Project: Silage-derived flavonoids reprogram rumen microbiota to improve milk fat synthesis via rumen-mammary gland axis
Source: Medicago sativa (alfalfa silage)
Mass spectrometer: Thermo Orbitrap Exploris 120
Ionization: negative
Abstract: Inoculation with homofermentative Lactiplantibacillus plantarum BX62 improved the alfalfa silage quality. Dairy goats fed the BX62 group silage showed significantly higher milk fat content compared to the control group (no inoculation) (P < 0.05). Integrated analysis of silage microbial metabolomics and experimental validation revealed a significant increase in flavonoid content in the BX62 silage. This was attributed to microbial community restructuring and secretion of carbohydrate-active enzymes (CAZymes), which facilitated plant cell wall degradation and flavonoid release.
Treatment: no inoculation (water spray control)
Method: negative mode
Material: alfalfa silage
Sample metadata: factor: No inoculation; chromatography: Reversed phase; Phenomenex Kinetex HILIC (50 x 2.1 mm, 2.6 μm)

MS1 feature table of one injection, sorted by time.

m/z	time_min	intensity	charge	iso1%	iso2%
409.2577	5.03	9.8e5	-	-	-
471.2942	5.04	8.1e6	1	22	-
869.4806	5.04	5.3e6	1	51	19
627.2352	5.04	2.8e6	1	47	43
831.4895	5.04	2.8e6	1	38	-
412.2683	5.04	2.3e6	1	33	-
412.3409	5.04	2.3e6	-	-	-
371.3150	5.04	2.0e6	1	26	-
76.1652	5.04	1.9e6	-	-	-
482.1398	5.04	1.8e6	-	-	-
1025.4921	5.04	1.5e6	1	67	-
569.2978	5.04	1.4e6	-	-	-
765.1464	5.04	1.3e6	-	-	-
309.1722	5.04	1.3e6	-	-	-
461.2123	5.04	1.1e6	-	-	-
349.2360	5.04	9.9e5	-	-	-
731.1865	5.04	9.7e5	-	-	-
299.0256	5.05	2.0e6	-	-	-
782.3761	5.05	1.4e6	1	48	49
355.3200	5.05	1.1e6	-	-	-
537.4138	5.05	1.0e6	-	-	-
589.5177	5.05	5.6e6	1	46	-
1008.6270	5.05	2.2e6	1	74	-
521.4190	5.05	1.5e6	-	-	-
576.4972	5.06	2.1e6	-	-	-
407.0015	5.06	1.5e6	-	-	-
114.1692	5.06	1.4e6	-	-	-
488.9392	5.06	1.4e6	-	-	-
520.9032	5.06	1.3e6	-	-	-
524.8971	5.06	1.3e6	-	-	-
307.2034	5.06	1.3e6	-	-	-
486.9419	5.06	1.2e6	-	-	-
1129.5380	5.06	1.1e6	1	92	-
672.3479	5.06	1.0e6	-	-	-
363.2292	5.06	1.0e6	-	-	-
487.3540	5.06	9.6e5	-	-	-
327.2883	5.06	9.4e5	-	-	-
334.2502	5.07	3.5e6	1	21	31
793.3993	5.07	3.5e6	-	-	-
279.1714	5.07	1.8e6	1	19	32
522.9001	5.07	1.6e6	-	-	-
490.9359	5.07	1.0e6	-	-	-
513.9609	5.07	1.0e6	-	-	-
405.0044	5.07	1.5e6	-	-	-
547.9216	5.07	1.2e6	-	-	-
556.8611	5.07	1.1e6	-	-	-
543.4393	5.07	9.5e5	-	-	-
813.3561	5.08	5.5e6	1	76	47
451.3774	5.08	2.0e6	-	-	-
794.4026	5.08	1.8e6	1	39	-
779.3356	5.08	1.4e6	1	69	42
549.9183	5.08	1.2e6	-	-	-
823.4083	5.08	9.5e5	1	43	-
240.0579	5.09	5.8e6	1	7	-
529.2302	5.09	5.3e6	1	26	-
224.0261	5.09	5.0e6	-	-	-
241.0553	5.09	4.6e6	-	-	-
297.0456	5.09	3.7e6	-	-	-
225.0242	5.09	3.5e6	-	-	-
625.1647	5.09	3.3e6	1	53	38
165.0400	5.09	1.8e6	-	-	-
654.2540	5.09	1.7e6	1	37	-
341.2678	5.09	1.6e6	-	-	-
348.2526	5.10	4.0e6	1	20	-
253.0917	5.10	2.9e6	-	-	-
671.3447	5.10	2.2e6	-	-	-
76.1652	5.10	2.1e6	-	-	-
563.9342	5.10	1.7e6	-	-	-
491.3722	5.10	1.6e6	1	29	-
193.0708	5.10	1.5e6	-	-	-
337.1641	5.10	1.4e6	-	-	-
565.9312	5.10	1.3e6	-	-	-
360.2656	5.10	5.5e6	1	23	32
561.9376	5.10	1.6e6	-	-	-
384.3100	5.10	1.1e6	-	-	-
763.3403	5.10	1.0e6	-	-	-
558.8578	5.10	1.0e6	-	-	-
505.4246	5.10	9.6e5	-	-	-
283.2628	5.11	1.1e6	-	-	-
585.4129	5.11	9.7e5	1	38	-
455.4086	5.12	1.7e6	-	-	-
502.9546	5.12	1.2e6	-	-	-
83.3767	5.12	9.7e5	-	-	-
500.9577	5.13	1.2e6	-	-	-
599.8917	5.13	1.2e6	-	-	-
527.9765	5.13	1.1e6	-	-	-
83.3772	5.14	2.3e6	-	-	-
529.9737	5.14	1.1e6	-	-	-
557.0570	5.14	9.4e5	1	46	61
605.2745	5.14	2.0e6	1	40	-
81.7112	5.14	1.5e6	-	-	-
595.8982	5.14	1.3e6	-	-	-
1026.5822	5.14	9.5e5	-	-	-
334.2373	5.15	3.8e6	1	21	-
134.8940	5.15	2.1e6	-	-	-
316.2397	5.15	1.8e6	-	-	-
597.8948	5.15	1.6e6	-	-	-
370.2135	5.15	1.3e6	-	-	-
606.4844	5.15	1.2e6	1	40	-
491.2570	5.15	1.2e6	-	-	-
575.9529	5.15	1.1e6	-	-	-
291.2317	5.15	1.1e6	-	-	-
412.2604	5.16	8.1e6	1	29	29
365.2446	5.16	7.4e6	1	20	34
389.2892	5.16	3.4e6	-	-	-
439.2795	5.16	3.3e6	1	31	-
81.7115	5.16	2.2e6	-	-	-
758.4348	5.16	1.7e6	1	49	-
698.4104	5.16	1.6e6	1	56	-
81.8219	5.16	1.1e6	-	-	-
858.3969	5.16	1.1e6	1	45	-
613.9080	5.16	1.0e6	-	-	-
577.9497	5.16	1.4e6	-	-	-
527.3494	5.16	1.1e6	1	41	-
620.4634	5.17	1.3e6	1	37	34
611.9109	5.17	1.3e6	-	-	-
609.9141	5.17	1.2e6	-	-	-
406.2577	5.18	2.9e6	-	-	-
584.8923	5.18	2.5e6	-	-	-
570.8766	5.18	2.4e6	-	-	-
536.9157	5.18	2.3e6	-	-	-
365.2809	5.18	2.1e6	1	21	-
550.9313	5.18	2.1e6	-	-	-
586.8890	5.18	1.8e6	-	-	-
548.9346	5.18	1.7e6	-	-	-
568.8799	5.18	1.7e6	-	-	-
538.9129	5.18	1.6e6	-	-	-
582.8953	5.18	1.5e6	-	-	-
552.9281	5.18	1.5e6	-	-	-
604.8372	5.18	1.4e6	-	-	-
620.8501	5.18	1.3e6	-	-	-
533.4554	5.18	1.3e6	-	-	-
606.8348	5.18	1.2e6	-	-	-
609.5065	5.18	1.2e6	-	-	-
602.8402	5.18	1.0e6	-	-	-
391.2607	5.18	3.5e6	1	24	37
1076.7840	5.18	3.0e6	1	68	38
767.5912	5.18	2.8e6	1	56	-
301.0341	5.18	2.3e6	-	-	-
446.2246	5.18	2.1e6	-	-	-
572.8738	5.18	2.1e6	-	-	-
534.9186	5.18	1.8e6	-	-	-
978.6543	5.18	1.7e6	1	64	-
301.1196	5.18	1.6e6	-	-	-
516.9702	5.18	1.0e6	-	-	-
446.3258	5.18	1.0e6	-	-	-
564.9459	5.18	9.6e5	-	-	-
686.5327	5.19	2.7e6	1	58	-
331.2027	5.19	2.3e6	-	-	-
490.2248	5.19	1.3e6	-	-	-
769.5688	5.19	1.2e6	1	47	-
635.5236	5.19	1.2e6	1	42	-
588.8864	5.19	1.1e6	-	-	-
574.8709	5.19	1.1e6	-	-	-
557.4559	5.19	1.0e6	1	45	-
622.8466	5.19	1.0e6	-	-	-
476.2762	5.19	4.1e6	1	29	-
473.3098	5.19	3.2e6	1	25	-
853.4738	5.19	3.2e6	1	48	19
648.5185	5.19	1.6e6	-	-	-
702.4747	5.19	1.6e6	1	47	-
847.5613	5.19	1.2e6	-	-	-
579.2821	5.19	1.1e6	1	28	-
333.1997	5.19	1.1e6	-	-	-
598.9076	5.19	1.1e6	-	-	-
445.2212	5.20	6.5e6	-	-	-
379.1564	5.20	2.7e6	1	31	-
283.0667	5.20	2.0e6	-	-	-
284.2211	5.20	1.1e6	-	-	-
1067.5139	5.21	4.3e6	1	72	26
369.2990	5.21	4.2e6	1	24	-
569.2300	5.21	3.5e6	1	40	27
373.1673	5.21	2.9e6	1	26	-
293.1875	5.21	2.6e6	1	20	35
596.2489	5.21	1.7e6	1	37	-
618.8525	5.21	1.2e6	-	-	-
363.2653	5.22	1.3e6	-	-	-
313.2736	5.22	1.0e6	-	-	-
305.1877	5.22	1.0e6	-	-	-
533.2531	5.23	4.4e6	1	39	8
521.4555	5.23	2.5e6	1	37	-
619.2901	5.23	1.1e6	1	40	-
305.2472	5.25	8.0e6	1	20	-
365.1951	5.25	1.5e6	1	25	-
688.5606	5.25	1.4e6	1	54	45
353.3408	5.25	1.2e6	1	33	-
650.4249	5.25	1.1e6	1	44	-
623.4067	5.25	2.6e6	1	37	27
71.6813	5.25	1.5e6	-	-	-
340.2838	5.25	1.3e6	1	32	-
533.4554	5.25	1.2e6	1	49	-
267.2317	5.26	6.7e6	1	17	-
766.5203	5.26	2.5e6	1	43	36
289.1926	5.26	1.1e6	-	-	-
507.4397	5.27	3.3e6	1	31	-
165.0400	5.27	3.0e6	-	-	-
863.3747	5.27	2.9e6	1	69	51
239.0586	5.27	2.3e6	-	-	-
297.0457	5.27	2.0e6	1	21	-
587.4293	5.27	1.8e6	1	50	-
223.0274	5.27	1.8e6	-	-	-
427.1776	5.27	1.7e6	1	24	-
469.2818	5.27	1.5e6	1	28	24
91.0216	5.27	1.2e6	-	-	-
350.2683	5.27	1.1e6	-	-	-
71.6817	5.27	4.1e6	-	-	-
71.9036	5.27	2.9e6	-	-	-
74.6838	5.27	1.5e6	-	-	-
699.1835	5.27	1.3e6	1	62	46
569.4193	5.27	1.2e6	1	45	-
72.0148	5.27	1.1e6	-	-	-
605.3967	5.27	1.1e6	1	34	36
626.4534	5.28	1.3e6	1	35	29
515.3490	5.29	1.6e6	1	34	32
513.2348	5.29	1.3e6	-	-	-
414.2758	5.30	2.5e6	1	28	33
293.2472	5.30	1.2e6	-	-	-
460.2604	5.31	4.3e6	1	30	32
378.2994	5.31	4.1e6	1	25	-
441.2951	5.31	1.5e6	1	27	-
487.2793	5.31	3.9e6	1	31	-
748.4737	5.31	1.3e6	1	41	-
455.3107	5.32	4.3e6	1	26	-
363.2654	5.32	1.3e6	-	-	-
662.4522	5.33	1.1e6	-	-	-
334.2220	5.33	7.5e6	1	19	-
696.5177	5.34	5.5e6	1	44	-
633.3653	5.34	4.6e6	-	-	-
371.1512	5.34	3.2e6	1	24	-
529.4450	5.34	2.1e6	1	32	-
76.2767	5.34	1.8e6	-	-	-
1078.7997	5.34	1.4e6	1	58	-
650.5337	5.34	1.3e6	1	44	-
321.2090	5.34	1.3e6	-	-	-
424.2519	5.34	1.3e6	1	33	-
567.4608	5.34	1.1e6	-	-	-
631.0756	5.34	1.0e6	1	64	69
621.4706	5.35	2.7e6	1	42	-
82.8342	5.35	1.8e6	-	-	-
933.7116	5.35	1.3e6	-	-	-
981.7121	5.35	1.2e6	-	-	-
236.0550	5.35	9.8e5	-	-	-
943.6958	5.35	6.2e6	1	55	23
349.2365	5.35	4.4e6	1	24	-
291.2082	5.35	4.3e6	1	19	27
285.0390	5.35	3.6e6	1	16	-
225.2212	5.35	3.4e6	1	23	-
941.6810	5.35	2.7e6	1	56	-
301.0340	5.35	1.9e6	-	-	-
739.5252	5.35	1.7e6	-	-	-
955.6966	5.35	1.6e6	1	59	-
725.5092	5.35	1.4e6	1	40	-
983.5169	5.35	1.3e6	1	49	-
705.4713	5.35	1.2e6	-	-	-
655.3466	5.35	1.2e6	-	-	-
707.4608	5.35	1.1e6	1	35	-
1153.5381	5.35	1.0e6	1	62	-
76.1651	5.36	6.6e6	-	-	-
355.1563	5.36	4.7e6	1	25	-
967.6955	5.36	3.6e6	1	62	-
985.7419	5.36	3.4e6	1	62	26
983.7274	5.36	2.9e6	1	61	-
380.2785	5.36	2.9e6	1	23	-
801.4791	5.36	2.5e6	1	50	22
569.4764	5.36	2.5e6	1	41	-
965.6804	5.36	2.2e6	1	73	-
759.5148	5.36	2.0e6	1	46	24
733.4990	5.36	1.9e6	1	49	-
629.2824	5.36	1.4e6	1	34	-
397.3304	5.36	1.4e6	1	29	-
465.3044	5.36	1.3e6	-	-	-
449.3099	5.36	1.1e6	-	-	-
273.2055	5.36	1.1e6	-	-	-
931.6956	5.36	1.1e6	1	75	-
773.5298	5.36	1.1e6	1	41	-
857.5463	5.36	9.7e5	1	68	-
709.4780	5.36	7.8e6	1	41	-
699.4936	5.36	7.3e6	1	43	19
695.4624	5.36	7.3e6	1	40	-
669.4471	5.36	6.2e6	1	36	-
693.4467	5.36	4.7e6	1	41	-
697.4777	5.36	4.7e6	1	41	-
659.4628	5.36	4.5e6	1	50	-
661.4782	5.36	4.4e6	1	36	9
833.5114	5.36	4.2e6	1	47	17
433.2340	5.36	4.0e6	1	24	-
76.2766	5.36	2.6e6	-	-	-
634.3685	5.36	2.0e6	1	25	-
82.8342	5.36	1.9e6	-	-	-
971.7264	5.36	1.8e6	1	55	-
743.4833	5.36	1.4e6	1	44	-
301.1192	5.36	1.1e6	-	-	-
771.5142	5.36	1.1e6	1	31	-
317.1381	5.36	1.1e6	-	-	-
79.9436	5.36	1.1e6	-	-	-
387.2730	5.36	1.1e6	-	-	-
367.2834	5.36	1.1e6	-	-	-
815.4952	5.36	1.0e6	1	39	-
741.5398	5.36	1.0e6	1	72	-
297.2420	5.37	4.6e6	1	22	-
395.2186	5.37	3.5e6	1	25	-
847.5592	5.37	2.3e6	-	-	-
93.7263	5.37	1.5e6	-	-	-
91.0596	5.37	1.1e6	-	-	-
597.4168	5.37	1.1e6	1	50	-
817.5128	5.37	1.0e6	1	48	-
553.4813	5.37	9.8e5	-	-	-
401.1983	5.38	4.2e6	1	21	-
563.5020	5.38	3.4e6	1	41	-
381.1718	5.38	1.1e6	-	-	-
317.2237	5.38	5.0e6	1	24	31
393.2758	5.39	2.3e6	1	26	26
351.1828	5.39	9.9e5	-	-	-
547.2552	5.40	9.5e5	1	33	-
647.4413	5.41	1.2e6	1	37	32
307.2627	5.41	9.9e5	-	-	-
326.2684	5.41	1.1e6	-	-	-
363.2653	5.42	6.5e6	1	21	36
612.4740	5.42	3.3e6	1	42	38
390.2847	5.42	1.8e6	1	22	-
599.5236	5.42	1.7e6	1	38	-
459.3458	5.42	1.3e6	1	33	-
594.4635	5.42	1.3e6	1	39	43
365.1621	5.43	2.8e6	1	22	-
375.1827	5.43	2.0e6	1	22	-
639.4939	5.43	1.4e6	1	37	-
495.3226	5.43	1.4e6	1	34	29
389.1443	5.43	1.2e6	-	-	-
79.9057	5.43	1.0e6	-	-	-
79.9061	5.45	2.2e6	-	-	-
80.1281	5.45	1.4e6	-	-	-
80.0173	5.45	1.2e6	-	-	-
165.0400	5.45	1.1e6	-	-	-
82.9082	5.45	1.0e6	-	-	-
571.3140	5.45	1.2e6	1	37	-
354.2995	5.46	4.0e6	1	24	-
390.2756	5.46	2.5e6	1	23	34
513.2348	5.46	1.5e6	1	26	-
1025.4910	5.46	1.5e6	1	69	-
417.2954	5.46	1.3e6	1	26	-
312.2530	5.46	1.1e6	-	-	-
426.2993	5.47	2.9e6	1	26	-
392.2423	5.47	2.1e6	1	23	-
590.4899	5.47	1.7e6	1	42	34
462.2760	5.47	1.6e6	1	29	36
489.2949	5.47	1.3e6	1	32	-
384.2737	5.47	1.1e6	-	-	-
269.2473	5.48	5.7e6	1	19	-
461.1831	5.48	3.3e6	-	-	-
509.3384	5.48	2.4e6	1	36	33
431.3108	5.49	4.4e6	1	18	-
763.3515	5.49	1.6e6	1	39	-
368.3151	5.50	7.8e6	1	28	3
404.2918	5.50	7.3e6	1	23	32
687.3392	5.50	3.5e6	1	36	13
720.3653	5.50	1.8e6	-	-	-
694.5055	5.50	1.8e6	1	50	-
468.2403	5.50	1.4e6	1	37	-
93.0544	5.50	1.2e6	-	-	-
662.5022	5.50	1.2e6	1	50	-
285.2422	5.50	1.1e6	-	-	-
430.3074	5.51	1.0e6	-	-	-
631.3495	5.52	1.5e6	1	37	-
574.4575	5.52	9.5e5	1	42	39
705.3496	5.53	2.0e6	1	40	17
356.2787	5.53	1.6e6	1	22	-
585.2564	5.53	1.0e6	-	-	-
499.1623	5.53	2.6e6	1	26	-
295.2627	5.53	1.3e6	1	19	-
569.2974	5.53	1.3e6	-	-	-
748.4734	5.56	3.8e6	1	43	23
479.2222	5.57	1.1e6	1	36	45
631.4881	5.58	2.6e6	1	40	10
728.4743	5.58	2.0e6	1	61	18
862.6774	5.59	1.5e6	1	58	18
894.6824	5.60	1.6e6	1	56	19
665.3544	5.60	1.6e6	1	37	-
807.5257	5.60	1.5e6	-	-	-
1034.6709	5.60	1.5e6	1	67	27
567.5335	5.60	1.4e6	1	41	-
671.3445	5.60	1.3e6	1	38	-
372.3020	5.60	1.2e6	1	25	35
551.2840	5.60	1.1e6	1	33	-
668.4172	5.60	1.1e6	1	33	-
863.4789	5.60	1.0e6	1	54	-
609.2713	5.61	6.9e6	1	36	8
821.5320	5.61	5.5e6	1	26	-
583.3133	5.61	4.6e6	1	30	8
719.3620	5.61	4.5e6	-	-	-
383.1875	5.61	4.3e6	1	30	-
859.5215	5.61	4.1e6	1	50	19
319.2394	5.61	3.9e6	1	19	32
805.5105	5.61	1.5e6	-	-	-
703.3340	5.61	1.4e6	1	40	-
516.2664	5.61	1.3e6	-	-	-
91.0596	5.61	1.2e6	-	-	-
813.4801	5.61	1.2e6	-	-	-
833.5424	5.61	1.0e6	1	78	-
848.5626	5.61	1.1e6	-	-	-
139.0063	5.62	1.3e6	-	-	-
